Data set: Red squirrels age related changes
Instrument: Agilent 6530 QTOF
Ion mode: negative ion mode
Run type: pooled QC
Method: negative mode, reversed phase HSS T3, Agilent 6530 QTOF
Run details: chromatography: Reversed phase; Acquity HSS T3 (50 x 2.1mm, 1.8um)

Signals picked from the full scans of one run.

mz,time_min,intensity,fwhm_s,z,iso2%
134.865,22.65,1.7e3,9,-,-
397.221,22.65,1.6e3,6,-,-
670.394,22.65,1.3e3,5,-,-
731.393,22.66,2.6e3,4,-,-
461.326,22.66,2.3e3,3,-,-
730.395,22.66,5.2e3,3,1,-
474.174,22.66,4.1e3,4,1,-
892.571,22.66,4.1e3,3,-,-
594.375,22.66,3.2e3,2,-,-
373.312,22.66,2.4e3,3,-,-
626.423,22.66,2.3e3,4,1,-
488.152,22.66,2.2e3,5,1,-
449.148,22.66,2.1e3,4,-,-
430.146,22.66,2.0e3,5,-,-
686.364,22.66,1.9e3,4,-,-
425.320,22.66,1.3e3,8,-,-
705.364,22.67,4.7e3,3,-,-
401.291,22.67,4.2e3,3,-,-
657.510,22.67,3.0e3,3,-,-
706.376,22.67,2.5e3,3,-,-
347.223,22.67,2.1e3,5,-,-
913.586,22.67,2.1e3,5,-,-
965.596,22.67,1.4e3,3,-,-
285.244,22.67,1.3e3,3,-,-
961.588,22.68,8.1e3,3,-,-
775.449,22.68,1.7e3,2,1,72
747.575,22.68,1.3e3,5,-,-
439.340,22.69,3.3e3,9,-,-
355.285,22.69,2.8e3,3,-,-
437.326,22.69,2.2e3,3,-,-
452.329,22.69,1.7e3,3,-,-
283.265,22.70,2.3e3,2,-,-
587.507,22.71,3.1e3,3,1,-
764.579,22.71,2.5e3,2,-,-
255.231,22.71,1.6e3,3,-,-
508.342,22.71,8.9e3,5,1,-
291.232,22.71,2.4e3,4,-,-
961.624,22.71,1.7e3,3,-,-
573.492,22.71,1.5e3,3,-,-
659.506,22.72,5.7e3,3,1,-
548.298,22.72,3.9e3,5,1,-
967.631,22.73,5.9e3,3,-,-
734.420,22.73,5.4e3,3,1,-
654.454,22.73,4.0e3,3,-,-
626.322,22.73,3.9e3,3,1,-
476.187,22.73,3.6e3,3,-,-
941.650,22.73,2.4e3,2,1,-
715.402,22.73,1.7e3,5,-,-
550.350,22.73,1.5e3,3,-,-
328.397,22.73,1.4e3,3,-,-
426.305,22.73,1.3e3,3,-,-
540.355,22.73,1.2e3,3,-,-
943.634,22.74,7.0e3,2,1,88
690.396,22.74,6.9e3,2,1,21
711.420,22.74,6.6e3,4,1,-
403.158,22.74,6.6e3,3,1,-
299.259,22.74,6.0e3,4,1,-
685.401,22.74,3.7e3,3,-,-
724.401,22.74,2.3e3,3,-,-
477.184,22.74,1.7e3,8,-,-
947.642,22.74,1.5e3,5,-,-
698.431,22.74,1.4e3,2,-,-
638.510,22.74,1.3e3,2,-,-
920.647,22.75,9.0e3,4,-,-
870.584,22.75,8.3e3,4,1,19
361.193,22.75,6.9e3,2,1,-
394.266,22.75,4.5e3,2,-,-
922.643,22.75,3.8e3,3,1,40
907.674,22.75,2.3e3,3,1,-
674.443,22.75,2.1e3,2,-,-
938.583,22.75,2.1e3,4,1,-
901.651,22.75,1.8e3,3,-,-
490.166,22.75,1.5e3,3,-,-
460.298,22.75,1.3e3,4,-,-
453.344,22.76,5.7e3,3,-,-
466.167,22.76,5.5e3,7,1,-
422.132,22.76,4.6e3,3,-,-
455.326,22.76,3.3e3,3,1,-
117.929,22.76,3.1e3,3,-,-
852.605,22.76,2.9e3,5,-,-
131.047,22.76,2.4e3,6,-,-
438.197,22.76,2.3e3,4,-,-
321.178,22.76,2.2e3,2,-,-
118.926,22.76,2.2e3,4,-,-
353.203,22.76,2.0e3,4,-,-
684.421,22.76,1.8e3,5,-,-
682.391,22.76,1.7e3,4,1,-
672.427,22.76,1.6e3,6,-,-
377.443,22.76,1.5e3,5,-,-
589.448,22.76,1.4e3,6,-,-
425.328,22.76,1.3e3,5,-,-
449.319,22.76,1.2e3,14,-,-
661.400,22.76,8.7e3,5,-,-
883.677,22.76,8.3e3,4,1,-
436.124,22.76,7.0e3,3,1,82
379.269,22.76,6.9e3,9,-,-
191.860,22.76,5.8e3,3,-,-
193.857,22.76,5.8e3,3,-,-
700.400,22.76,5.7e3,5,1,31
153.868,22.76,4.8e3,3,-,-
663.397,22.76,4.7e3,5,1,30
877.659,22.76,4.3e3,3,1,22
443.318,22.76,4.3e3,6,1,-
659.398,22.76,4.0e3,4,1,-
396.140,22.76,3.9e3,2,-,-
444.070,22.76,3.7e3,2,-,-
640.403,22.76,3.3e3,3,-,-
155.866,22.76,3.0e3,3,-,-
197.808,22.76,2.6e3,2,-,-
215.032,22.76,2.4e3,3,-,-
377.167,22.76,2.4e3,4,-,-
963.623,22.76,2.2e3,4,1,76
195.851,22.76,2.2e3,2,-,-
680.388,22.76,2.1e3,4,-,-
491.342,22.76,2.1e3,4,-,-
179.056,22.76,2.0e3,6,-,-
862.555,22.76,2.0e3,8,-,-
195.811,22.76,1.9e3,2,-,-
725.574,22.76,1.9e3,4,1,-
934.637,22.76,1.8e3,4,1,69
976.681,22.76,1.6e3,4,1,-
966.636,22.76,1.4e3,5,-,-
293.181,22.76,1.3e3,4,-,-
910.617,22.76,1.3e3,3,-,-
991.689,22.76,1.3e3,2,-,-
893.629,22.76,1.3e3,4,-,-
662.394,22.77,5.0e3,4,-,-
584.353,22.77,4.2e3,2,-,-
717.430,22.77,4.1e3,5,1,-
442.155,22.77,4.0e3,3,-,-
951.664,22.77,3.6e3,4,-,-
456.141,22.77,3.1e3,4,-,-
639.415,22.77,2.7e3,4,-,-
641.409,22.77,2.4e3,3,-,-
414.130,22.77,2.4e3,4,-,-
750.397,22.77,2.1e3,3,1,69
676.401,22.77,2.1e3,6,-,-
746.432,22.77,2.0e3,5,1,67
494.107,22.77,1.8e3,3,-,-
423.227,22.77,1.8e3,3,-,-
102.936,22.77,1.8e3,4,-,-
586.348,22.77,1.8e3,3,-,-
681.389,22.77,1.7e3,3,-,-
732.425,22.77,1.6e3,6,-,-
457.144,22.77,1.6e3,7,-,-
447.154,22.77,1.5e3,3,-,-
754.408,22.77,1.5e3,4,-,-
419.141,22.77,1.5e3,2,-,-
469.268,22.77,1.5e3,9,-,-
473.306,22.78,7.6e3,3,1,-
658.392,22.78,5.8e3,4,-,-
405.176,22.78,4.2e3,5,-,-
694.430,22.78,3.9e3,4,1,32
708.439,22.78,3.6e3,4,1,-
717.437,22.78,3.4e3,4,1,-
433.171,22.78,2.6e3,6,-,-
394.182,22.78,1.9e3,7,-,-
132.868,22.78,1.8e3,23,-,-
652.373,22.78,1.7e3,6,-,-
707.407,22.78,1.5e3,5,-,-
378.163,22.78,1.5e3,3,-,-
407.167,22.79,1.6e3,3,-,-
502.169,22.79,1.4e3,4,-,-
816.613,22.80,7.8e3,4,1,17
407.109,22.80,2.5e3,6,-,-
483.196,22.80,2.5e3,6,-,-
399.322,22.80,1.6e3,5,-,-
473.169,22.80,1.4e3,5,-,-
829.651,22.81,6.4e3,3,1,49
335.220,22.81,2.6e3,2,-,-
408.161,22.81,3.9e3,7,-,-
675.423,22.81,2.0e3,4,-,-
367.158,22.81,1.5e3,4,-,-
926.633,22.81,1.3e3,3,-,-
566.348,22.81,1.3e3,13,-,-
552.368,22.82,8.9e3,3,1,-
427.164,22.82,6.5e3,4,-,-
417.138,22.82,3.8e3,5,1,76
522.275,22.82,2.2e3,4,-,-
355.321,22.82,2.0e3,3,-,-
421.330,22.82,1.7e3,9,-,-
542.341,22.82,1.7e3,3,-,-
454.184,22.82,1.4e3,5,-,-
532.304,22.83,6.2e3,3,-,-
429.164,22.83,3.2e3,4,-,-
987.675,22.83,1.8e3,3,1,-
564.241,22.83,1.7e3,2,-,-
600.291,22.83,1.7e3,3,-,-
398.231,22.83,1.4e3,3,-,-
299.259,22.84,7.0e3,3,-,-
654.312,22.84,2.5e3,2,-,-
982.711,22.84,2.3e3,2,1,-
522.353,22.84,1.8e3,4,-,-
540.333,22.84,1.6e3,7,-,-
192.929,22.84,1.3e3,4,-,-
591.460,22.84,1.3e3,6,-,-
735.398,22.84,1.3e3,2,-,-
494.326,22.85,7.6e3,5,-,-
668.327,22.85,2.8e3,4,-,-
283.263,22.85,1.5e3,4,-,-
585.378,22.85,1.4e3,4,-,-
496.343,22.85,1.4e3,2,-,-
393.137,22.86,3.5e3,3,-,-
792.610,22.86,3.2e3,2,-,-
618.399,22.86,1.9e3,5,-,-
860.599,22.86,1.6e3,2,-,-
619.410,22.86,1.3e3,4,-,-
652.406,22.87,5.6e3,4,-,-
670.427,22.87,4.7e3,3,-,-
613.400,22.87,4.6e3,5,1,-
848.655,22.87,4.1e3,3,1,-
385.188,22.87,4.0e3,5,1,-
653.400,22.87,4.0e3,4,-,-
544.353,22.87,2.8e3,4,-,-
622.373,22.87,2.2e3,3,-,-
686.440,22.87,1.9e3,4,-,-
778.590,22.87,1.5e3,5,-,-
531.344,22.87,1.5e3,3,-,-
524.286,22.87,1.4e3,6,-,-
632.403,22.87,1.3e3,4,-,-
416.077,22.88,6.7e3,2,-,-
418.072,22.88,6.6e3,2,-,-
534.320,22.88,5.9e3,4,-,-
418.157,22.88,5.3e3,4,1,44
764.616,22.88,5.1e3,3,1,-
637.521,22.88,5.0e3,3,-,-
823.632,22.88,5.0e3,4,1,57
442.167,22.88,4.8e3,6,-,-
873.645,22.88,4.7e3,4,1,37
610.392,22.88,4.6e3,3,-,-
400.157,22.88,4.5e3,4,1,-
191.860,22.88,4.2e3,2,-,-
153.868,22.88,4.0e3,3,-,-
193.857,22.88,3.9e3,2,-,-
432.144,22.88,3.9e3,4,-,-
663.415,22.88,3.9e3,6,1,-
811.677,22.88,3.8e3,3,1,-
611.399,22.88,3.1e3,4,-,-
722.438,22.88,2.7e3,4,1,52
409.168,22.88,2.6e3,3,-,-
441.230,22.88,2.4e3,4,-,-
660.406,22.88,2.4e3,4,-,-
390.129,22.88,2.3e3,4,-,-
805.656,22.88,2.2e3,3,-,-
592.409,22.88,2.2e3,3,-,-
443.162,22.88,2.0e3,6,-,-
628.394,22.88,2.0e3,3,-,-
832.604,22.88,1.9e3,3,-,-
641.427,22.88,1.7e3,3,-,-
654.395,22.88,1.7e3,4,-,-
413.127,22.88,1.6e3,2,-,-
929.671,22.88,1.5e3,3,-,-
636.414,22.88,1.5e3,3,-,-
381.432,22.88,1.4e3,6,-,-
602.305,22.88,1.4e3,4,-,-
423.150,22.88,1.4e3,5,-,-
710.422,22.88,1.4e3,4,-,-
863.611,22.88,1.3e3,3,-,-
612.389,22.88,1.3e3,3,-,-
701.595,22.88,1.3e3,4,-,-
679.400,22.88,1.2e3,4,-,-
607.465,22.89,9.0e3,3,1,18
374.233,22.89,8.2e3,3,-,-
424.148,22.89,7.9e3,3,1,-
405.173,22.89,7.4e3,4,1,15
387.207,22.89,7.2e3,3,-,-
688.437,22.89,7.0e3,4,1,23
363.208,22.89,6.4e3,3,1,-
669.424,22.89,6.4e3,3,-,-
668.412,22.89,6.2e3,3,-,-
657.486,22.89,4.6e3,3,-,-
712.433,22.89,4.4e3,5,1,-
448.149,22.89,3.9e3,3,-,-
661.520,22.89,3.3e3,3,-,-
502.183,22.89,3.2e3,3,-,-
389.202,22.89,3.1e3,2,-,-
633.482,22.89,3.0e3,4,-,-
414.130,22.89,2.9e3,3,-,-
718.426,22.89,2.8e3,2,-,-
726.397,22.89,2.7e3,4,1,84
879.663,22.89,2.7e3,3,-,-
478.202,22.89,2.7e3,5,-,-
719.440,22.89,2.5e3,3,1,-
923.664,22.89,2.4e3,3,1,-
431.193,22.89,2.4e3,8,-,-
898.666,22.89,2.4e3,3,1,-
430.183,22.89,2.3e3,5,-,-
449.164,22.89,2.3e3,9,-,-
947.656,22.89,2.3e3,3,1,48
435.338,22.89,2.1e3,5,-,-
481.332,22.89,2.1e3,4,-,-
642.410,22.89,2.0e3,3,1,-
861.682,22.89,1.9e3,3,-,-
702.421,22.89,1.8e3,4,1,-
734.454,22.89,1.8e3,5,-,-
515.353,22.89,1.8e3,3,-,-
738.434,22.89,1.6e3,4,-,-
897.649,22.89,1.5e3,3,-,-
681.389,22.89,1.4e3,3,-,-
499.361,22.89,1.4e3,4,-,-
659.403,22.89,1.4e3,5,-,-
468.172,22.89,1.3e3,7,-,-
922.658,22.89,1.3e3,3,-,-
451.166,22.89,1.3e3,4,-,-
684.440,22.90,4.0e3,5,1,-
459.195,22.90,3.8e3,4,-,-
372.144,22.90,2.8e3,4,-,-
465.215,22.90,2.4e3,3,-,-
431.187,22.90,2.1e3,9,-,-
371.226,22.90,1.7e3,4,-,-
762.444,22.90,1.6e3,2,-,-
665.422,22.90,1.5e3,4,-,-
997.669,22.90,1.4e3,3,-,-
743.444,22.90,1.4e3,5,-,-
381.107,22.90,1.4e3,4,-,-
483.180,22.90,1.3e3,3,-,-
735.437,22.90,1.3e3,3,-,-
742.438,22.90,1.3e3,4,-,-
941.636,22.90,1.3e3,3,-,-
598.366,22.91,3.6e3,3,-,-
737.427,22.91,1.7e3,3,-,-
293.248,22.91,8.7e3,2,-,-
607.391,22.91,3.6e3,5,-,-
603.368,22.91,2.7e3,4,-,-
383.105,22.91,2.4e3,5,-,-
445.201,22.91,1.8e3,5,-,-
385.102,22.91,1.7e3,5,-,-
384.162,22.92,4.7e3,5,-,-
453.178,22.92,2.8e3,4,-,-
404.168,22.92,1.7e3,6,-,-
478.330,22.92,1.6e3,4,-,-
471.152,22.92,1.5e3,5,-,-
492.352,22.93,1.9e3,4,-,-
710.460,22.95,3.6e3,5,-,-
711.450,22.95,3.6e3,5,-,-
485.211,22.95,3.4e3,7,-,-
435.183,22.95,3.1e3,5,-,-
657.399,22.95,3.0e3,5,-,-
380.176,22.95,2.1e3,3,-,-
475.185,22.95,2.0e3,7,-,-
677.467,22.95,1.7e3,4,-,-
503.174,22.95,1.6e3,4,-,-
128.950,22.96,4.2e3,13,-,-
355.265,22.96,4.1e3,3,-,-
313.169,22.96,4.0e3,3,-,-
599.363,22.96,3.5e3,6,1,-
132.942,22.96,3.5e3,10,-,-
715.442,22.96,3.3e3,5,1,-
98.939,22.96,3.0e3,11,-,-
460.152,22.96,2.8e3,3,-,-
305.178,22.96,2.8e3,5,-,-
843.637,22.96,2.6e3,3,1,-
684.417,22.96,2.3e3,3,-,-
804.613,22.96,2.0e3,4,1,-
342.212,22.96,1.9e3,3,-,-
114.934,22.96,1.6e3,5,-,-
950.666,22.96,1.5e3,4,-,-
592.463,22.96,1.4e3,6,-,-
368.246,22.96,1.3e3,6,-,-
662.423,22.96,8.1e3,4,1,-
444.172,22.96,8.1e3,4,-,-
926.704,22.96,7.2e3,4,1,34
665.429,22.96,7.2e3,5,1,54
721.460,22.96,6.7e3,4,1,-
957.710,22.96,6.6e3,3,1,29
193.857,22.96,6.6e3,3,-,-
704.430,22.96,6.5e3,5,1,29
191.860,22.96,6.4e3,3,-,-
407.194,22.96,6.3e3,5,1,42
883.706,22.96,5.9e3,3,1,-
458.154,22.96,5.8e3,4,-,-
951.690,22.96,5.8e3,4,1,24
468.181,22.96,5.6e3,6,1,-
426.172,22.96,5.3e3,4,1,-
398.159,22.96,4.8e3,3,1,-
613.522,22.96,4.8e3,2,1,46
643.444,22.96,4.7e3,4,-,-
379.177,22.96,4.1e3,3,-,-
446.084,22.96,4.1e3,2,-,-
471.347,22.96,3.9e3,6,1,-
473.362,22.96,3.7e3,3,1,-
117.929,22.96,3.6e3,4,-,-
215.033,22.96,3.5e3,3,-,-
447.348,22.96,3.4e3,4,1,-
605.376,22.96,3.4e3,7,1,-
118.925,22.96,3.2e3,4,-,-
446.172,22.96,3.1e3,4,-,-
680.429,22.96,3.0e3,5,-,-
969.663,22.96,2.9e3,4,1,56
461.316,22.96,2.9e3,3,-,-
445.182,22.96,2.8e3,3,-,-
994.713,22.96,2.6e3,4,1,33
694.435,22.96,2.3e3,4,-,-
195.853,22.96,2.3e3,2,-,-
589.443,22.96,2.3e3,5,1,-
504.172,22.96,2.2e3,4,-,-
727.608,22.96,2.2e3,4,1,-
685.420,22.96,2.0e3,4,-,-
411.345,22.96,1.9e3,3,-,-
758.453,22.96,1.8e3,5,1,-
